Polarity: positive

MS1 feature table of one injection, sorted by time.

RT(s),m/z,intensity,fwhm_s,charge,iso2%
870,594.583,1.4e1,7,-,-
871,143.962,6.2e1,9,-,-
871,367.180,3.1e1,3,-,-
871,380.326,1.8e1,5,-,-
871,433.239,1.4e1,5,-,-
871,482.430,1.3e1,5,-,-
872,312.254,3.8e1,6,-,-
872,182.191,1.5e1,7,-,-
873,417.243,2.2e1,5,-,-
873,291.610,2.1e1,4,-,-
873,369.181,2.0e1,3,-,-
873,592.570,1.6e1,4,-,-
873,467.266,4.1e1,2,-,-
873,639.122,2.8e1,5,-,-
873,144.979,1.9e1,4,-,-
873,142.990,1.9e1,5,-,-
873,566.555,1.4e1,3,-,-
874,184.987,5.8e1,5,-,-
874,639.111,3.3e1,7,-,-
874,165.990,1.9e1,8,-,-
874,223.986,2.6e1,3,-,-
874,145.957,2.4e1,7,-,-
874,302.976,2.4e1,4,-,-
874,433.232,2.1e1,2,-,-
874,165.994,1.7e1,5,-,-
874,512.222,1.7e1,3,-,-
875,1021.436,2.3e1,8,-,-
875,521.224,1.5e1,3,-,-
875,290.608,3.6e1,3,-,-
876,511.220,2.2e1,6,-,-
876,550.505,2.0e1,5,-,-
876,613.204,1.4e1,4,-,-
876,562.522,1.4e1,5,-,-
878,290.602,4.3e1,8,-,-
878,243.880,3.9e1,5,-,-
879,271.089,5.6e1,8,2,-
879,337.268,2.2e1,5,-,-
879,503.204,1.3e1,7,-,-
879,485.272,3.5e1,3,1,-
879,304.971,2.1e1,4,-,-
880,483.264,6.2e1,21,-,-
880,140.994,3.9e1,18,-,-
880,270.594,3.2e1,7,-,-
880,245.882,1.7e1,4,-,-
880,1023.440,2.7e1,8,-,-
880,512.717,1.6e1,8,-,-
880,101.507,1.4e1,6,-,-
880,636.633,1.4e1,4,-,-
881,506.249,4.5e1,5,-,-
881,145.948,1.9e1,3,-,-
881,537.176,1.9e1,9,-,-
881,511.233,1.9e1,4,-,-
881,618.571,1.6e1,4,-,-
881,589.747,1.4e1,2,-,-
881,639.313,6.0e1,6,1,-
881,141.984,4.5e1,7,-,-
881,636.286,4.4e1,5,-,-
881,588.237,3.1e1,3,-,-
881,101.069,3.0e1,13,-,-
881,1319.638,2.5e1,5,-,-
881,223.985,2.5e1,8,-,-
882,655.329,6.5e1,4,-,-
882,965.521,5.9e1,19,-,-
882,243.886,5.1e1,6,-,-
882,367.621,4.4e1,4,2,-
882,724.356,3.0e1,5,-,-
882,634.605,2.0e1,5,-,-
882,589.237,2.0e1,6,-,-
882,554.544,1.6e1,3,-,-
882,873.342,2.0e1,5,-,-
882,417.240,1.7e1,3,-,-
882,269.078,1.7e1,5,-,-
883,182.963,2.7e1,9,-,-
883,552.534,1.5e1,4,-,-
883,550.526,1.5e1,4,-,-
883,602.572,1.3e1,4,-,-
883,726.458,6.7e1,6,1,-
883,521.209,1.8e1,3,-,-
883,520.461,1.7e1,4,-,-
884,989.527,2.4e1,3,-,-
884,496.475,1.5e1,5,-,-
884,530.370,4.7e1,7,-,-
884,304.976,2.3e1,6,-,-
884,223.981,1.8e1,6,-,-
885,271.093,5.5e1,13,-,-
885,354.328,3.1e1,6,-,-
885,685.124,2.8e1,3,-,-
885,606.573,1.8e1,7,-,-
885,682.126,1.3e1,7,-,-
885,290.608,3.4e1,6,-,-
885,1021.415,2.2e1,5,-,-
885,182.190,1.5e1,5,-,-
886,1023.454,3.5e1,9,-,-
886,1021.437,2.9e1,4,-,-
886,1025.470,2.4e1,9,-,-
886,508.465,1.7e1,6,-,-
886,337.268,1.6e1,7,-,-
886,608.611,1.5e1,4,-,-
886,239.237,1.4e1,4,-,-
886,990.494,1.4e1,4,-,-
886,304.969,2.8e1,5,-,-
887,967.533,5.5e1,11,-,-
887,966.532,2.6e1,4,-,-
887,270.589,2.6e1,5,-,-
887,987.497,2.4e1,3,-,-
887,673.422,2.1e1,7,-,-
887,662.645,1.4e1,4,-,-
887,291.609,2.8e1,11,-,-
887,513.216,2.0e1,8,-,-
887,610.627,1.4e1,5,-,-
887,101.505,1.4e1,5,-,-
888,143.962,5.4e1,5,-,-
888,540.181,5.1e1,8,-,-
888,528.330,2.2e1,3,-,-
888,562.520,1.9e1,6,-,-
888,584.479,1.8e1,4,-,-
888,650.639,1.7e1,2,-,-
888,618.570,1.6e1,3,-,-
888,643.111,1.3e1,5,-,-
889,968.520,2.8e1,9,-,-
889,989.510,2.6e1,3,-,-
889,494.462,1.5e1,3,-,-
889,520.483,2.2e1,3,-,-
889,337.264,1.8e1,7,-,-
889,582.586,1.6e1,7,-,-
889,582.204,1.4e1,4,-,-
890,449.258,7.3e1,10,-,-
890,639.115,2.9e1,12,-,-
890,685.107,2.8e1,3,-,-
890,630.582,1.6e1,4,-,-
890,142.991,1.6e1,6,-,-
890,141.979,5.2e1,5,-,-
890,512.217,2.5e1,3,-,-
890,101.008,1.5e1,5,-,-
891,622.618,1.8e1,6,-,-
891,354.337,4.3e1,6,-,-
891,284.910,3.2e1,3,-,-
891,969.546,2.8e1,10,-,-
891,634.615,2.1e1,12,-,-
891,574.518,1.5e1,3,-,-
892,687.132,3.0e1,5,-,-
892,482.460,2.3e1,6,-,-
892,1024.441,1.7e1,6,-,-
892,513.241,1.6e1,7,-,-
892,256.916,1.4e1,4,-,-
892,452.409,1.3e1,4,-,-
892,568.555,1.7e1,7,-,-
892,609.608,1.5e1,6,-,-
893,967.533,4.6e1,5,-,-
893,508.258,3.3e1,5,-,-
893,580.568,2.5e1,6,-,-
893,685.123,1.8e1,5,1,-
893,641.111,3.4e1,13,-,-
893,286.905,1.7e1,5,-,-
893,684.153,1.7e1,5,-,-
893,523.230,1.4e1,5,-,-
893,560.485,1.3e1,6,-,-
894,543.191,5.9e1,5,-,-
894,599.404,2.2e1,5,-,-
894,620.582,2.0e1,9,-,-
894,562.529,1.9e1,4,-,-
894,518.461,1.6e1,5,-,-
894,618.577,2.2e1,7,-,-
894,239.235,2.1e1,4,-,-
895,449.266,6.5e1,3,-,-
895,141.982,5.8e1,5,-,-
895,540.188,3.8e1,6,-,-
895,578.170,1.6e1,5,-,-
895,563.510,1.3e1,4,-,-
896,302.974,7.3e1,19,-,-
896,115.961,2.9e1,4,-,-
896,991.526,2.7e1,6,-,-
896,165.989,2.6e1,9,-,-
896,596.611,2.4e1,7,-,-
896,689.120,1.7e1,5,-,-
896,245.883,3.4e1,5,-,-
896,145.954,3.3e1,16,-,-
896,315.279,1.4e1,7,-,-
897,284.907,2.8e1,5,-,-
897,223.990,2.3e1,3,-,-
897,582.213,1.9e1,5,-,-
897,312.261,1.8e1,7,-,-
897,291.611,2.7e1,7,-,-
898,539.187,7.1e1,3,-,-
898,563.522,1.9e1,5,-,-
898,621.601,1.6e1,5,-,-
898,256.906,1.4e1,5,-,-
898,969.548,3.8e1,4,-,-
898,580.200,2.9e1,5,-,-
898,650.643,1.5e1,5,-,-
899,486.280,2.8e1,10,-,-
899,682.124,2.3e1,8,-,-
899,592.586,2.2e1,4,-,-
899,538.179,2.0e1,5,-,-
899,338.333,1.9e1,4,-,-
899,548.501,1.7e1,6,-,-
899,498.489,1.6e1,4,-,-
899,548.513,2.6e1,11,-,-
899,588.539,2.2e1,6,-,-
900,114.016,2.5e1,6,-,-
900,534.500,2.4e1,7,-,-
900,523.244,2.3e1,6,-,-
900,643.115,1.9e1,3,-,-
900,543.196,7.0e1,4,-,-
900,186.978,4.2e1,19,-,-
900,454.409,3.9e1,5,-,-
900,580.187,3.2e1,4,-,-
900,582.592,2.3e1,6,-,-
900,156.990,1.7e1,12,-,-
900,684.117,1.4e1,5,-,-
900,498.498,1.4e1,4,-,-
901,539.179,6.8e1,4,-,-
901,399.389,3.9e1,8,-,-
901,641.106,3.0e1,4,-,-
901,989.519,2.4e1,5,-,-
901,138.972,2.2e1,6,-,-
901,660.609,1.7e1,3,-,-
901,560.499,1.6e1,3,-,-
901,182.186,1.7e1,5,-,-
902,263.237,6.0e1,5,-,-
902,969.534,4.4e1,11,-,-
902,689.101,1.5e1,4,-,-
902,146.980,1.5e1,6,-,-
902,449.258,6.2e1,21,-,-
902,522.495,2.8e1,7,-,-
902,620.602,2.5e1,6,-,-
902,110.018,2.4e1,12,-,-
902,927.218,2.3e1,3,-,-
902,448.250,2.2e1,3,-,-
902,377.326,2.1e1,6,-,-
902,167.983,1.9e1,6,-,-
902,492.447,1.6e1,5,-,-
902,401.274,1.3e1,5,-,-
903,376.312,6.0e1,5,-,-
903,482.456,2.8e1,11,-,-
903,616.558,1.3e1,6,-,-
903,338.172,5.2e1,6,-,-
903,453.777,3.1e1,5,-,-
903,509.268,2.2e1,8,-,-
903,558.481,1.3e1,5,-,-
904,355.336,4.3e1,5,-,-
904,245.879,4.0e1,5,-,-
904,538.510,2.8e1,7,-,-
904,146.971,1.8e1,5,-,-
904,630.587,1.6e1,5,-,-
904,182.960,4.7e1,5,-,-
904,523.238,3.0e1,4,-,-
904,138.978,2.6e1,4,-,-
904,578.539,2.5e1,5,-,-
904,682.147,2.4e1,6,-,-
904,380.327,1.6e1,8,-,-
904,593.573,1.4e1,5,-,-
905,302.969,5.4e1,5,-,-
905,550.514,2.6e1,3,-,-
905,564.545,2.8e1,4,-,-
905,1025.455,2.7e1,14,-,-
905,608.600,2.6e1,5,-,-
905,604.558,2.3e1,5,-,-
905,643.101,2.0e1,5,-,-
905,575.504,1.6e1,4,-,-
905,103.958,1.6e1,8,-,-
905,674.629,1.5e1,5,-,-
905,525.518,1.4e1,4,-,-
906,140.995,6.9e1,12,-,-
906,117.958,3.3e1,11,-,-
906,508.477,3.1e1,7,-,-
906,546.491,2.8e1,5,-,-
906,652.653,1.6e1,5,-,-
906,590.548,2.8e1,7,-,-
906,588.524,2.3e1,6,-,-
906,829.494,1.4e1,4,-,-
907,142.989,4.3e1,15,-,-
907,453.768,3.2e1,6,-,-
907,610.265,2.9e1,4,-,-
907,736.470,2.4e1,3,-,-
907,530.464,1.5e1,4,-,-
907,302.979,6.8e1,9,-,-
907,568.568,3.1e1,13,-,-
907,606.581,2.6e1,4,-,-
907,560.509,1.9e1,3,-,-
907,674.646,1.8e1,6,-,-
907,518.465,1.5e1,3,-,-
907,113.969,1.5e1,5,-,-
907,111.277,1.3e1,8,-,-
908,735.449,4.6e1,8,-,-
908,245.881,4.0e1,4,-,-
908,646.613,2.0e1,3,-,-
908,136.021,1.4e1,10,-,-
908,100.954,2.2e1,4,-,-
908,652.641,1.7e1,4,-,-
909,576.542,3.1e1,3,-,-
909,526.521,2.9e1,3,-,-
909,618.584,2.9e1,9,-,-
909,564.538,2.6e1,5,-,-
909,639.135,1.6e1,4,-,-
909,167.982,1.6e1,4,-,-
909,656.601,1.5e1,8,-,-
909,113.963,1.5e1,6,-,-
909,1026.450,1.4e1,5,-,-
909,590.551,2.8e1,4,-,-
909,575.513,1.9e1,7,-,-
909,185.984,1.3e1,5,-,-
910,578.556,3.7e1,6,-,-
910,110.017,2.6e1,7,-,-
910,291.613,1.8e1,4,-,-
910,553.534,1.7e1,5,-,-
910,115.965,7.1e1,34,-,-
910,100.011,6.0e1,34,-,-
910,138.979,3.6e1,5,-,-
910,991.518,3.4e1,10,-,-
910,114.013,2.8e1,23,-,-
910,715.185,2.0e1,3,-,-
910,549.508,1.9e1,6,-,-
910,595.592,1.8e1,7,-,-
910,619.586,1.7e1,3,-,-
910,103.954,1.6e1,5,-,-
910,649.636,1.3e1,4,-,-
911,286.905,1.9e1,7,-,-
911,492.444,1.5e1,4,-,-
911,245.875,3.1e1,4,-,-
911,643.118,2.0e1,11,-,-
911,563.509,1.9e1,4,-,-
911,241.890,1.6e1,7,-,-
911,666.669,1.4e1,5,-,-
912,101.507,4.1e1,41,-,-
912,550.530,3.8e1,5,-,-
912,532.474,2.5e1,6,-,-
912,620.606,3.3e1,16,-,-
912,636.636,2.8e1,10,-,-
912,540.534,2.7e1,11,-,-
912,609.184,1.5e1,5,-,-
913,453.777,4.3e1,15,-,-
913,682.147,2.8e1,10,-,-
913,582.578,2.8e1,7,-,-
913,610.620,2.3e1,6,-,-
913,684.127,1.9e1,4,-,-
913,494.792,1.8e1,6,-,-
913,450.268,1.8e1,4,-,-
913,579.556,1.6e1,6,-,-
913,182.962,6.6e1,17,-,-
913,596.596,3.8e1,4,-,-
913,580.199,3.2e1,4,-,-
913,526.511,2.9e1,6,-,-
913,581.574,2.1e1,9,-,-
914,485.284,7.0e1,3,-,-
914,574.534,2.4e1,4,-,-
914,567.547,2.2e1,4,-,-
914,381.201,2.2e1,6,-,-
914,617.573,1.9e1,12,-,-
914,607.575,2.4e1,2,-,-
914,605.577,2.2e1,14,-,-
914,553.543,1.6e1,5,-,-
914,702.661,1.6e1,7,-,-
915,648.625,3.4e1,10,-,-
915,548.502,3.0e1,7,-,-
915,592.573,2.8e1,4,-,-
915,824.536,2.4e1,3,-,-
915,544.203,2.4e1,4,-,-
915,465.265,2.2e1,7,-,-
915,380.334,2.0e1,9,-,-
915,145.955,5.1e1,30,-,-
915,715.176,1.7e1,6,-,-
915,586.506,1.5e1,6,-,-
915,413.330,1.4e1,3,-,-
916,485.278,6.0e1,6,-,-
916,165.988,4.7e1,17,-,-
916,284.911,3.8e1,6,-,-
916,552.542,3.4e1,14,-,-
916,508.480,2.8e1,4,-,-
916,563.519,2.1e1,7,-,-
916,110.016,2.0e1,16,-,-
916,676.659,1.9e1,11,-,-
916,167.988,1.5e1,3,-,-
916,524.509,4.0e1,7,-,-
916,512.511,2.4e1,5,-,-
916,100.958,2.2e1,19,-,-
916,291.617,1.8e1,6,-,-
916,689.655,1.5e1,5,-,-
916,645.603,1.4e1,5,-,-
917,591.251,6.9e1,6,-,-
917,543.194,5.8e1,12,-,-
917,576.536,3.9e1,7,-,-
917,146.981,2.9e1,6,-,-
917,969.561,2.8e1,4,-,-
917,824.524,2.4e1,4,-,-
917,830.497,1.9e1,6,-,-
917,600.523,3.2e1,3,-,-
918,449.264,4.9e1,4,-,-
918,560.502,3.2e1,9,1,-
918,991.543,3.2e1,3,-,-
918,596.588,2.5e1,3,-,-
918,614.564,2.1e1,5,-,-
918,558.489,2.0e1,3,-,-
918,112.087,1.7e1,6,-,-
918,518.453,1.6e1,8,-,-
918,608.605,3.7e1,6,-,-
918,636.620,3.5e1,10,-,-
918,546.492,2.8e1,11,-,-
918,435.250,1.6e1,4,-,-
918,521.473,1.3e1,4,-,-
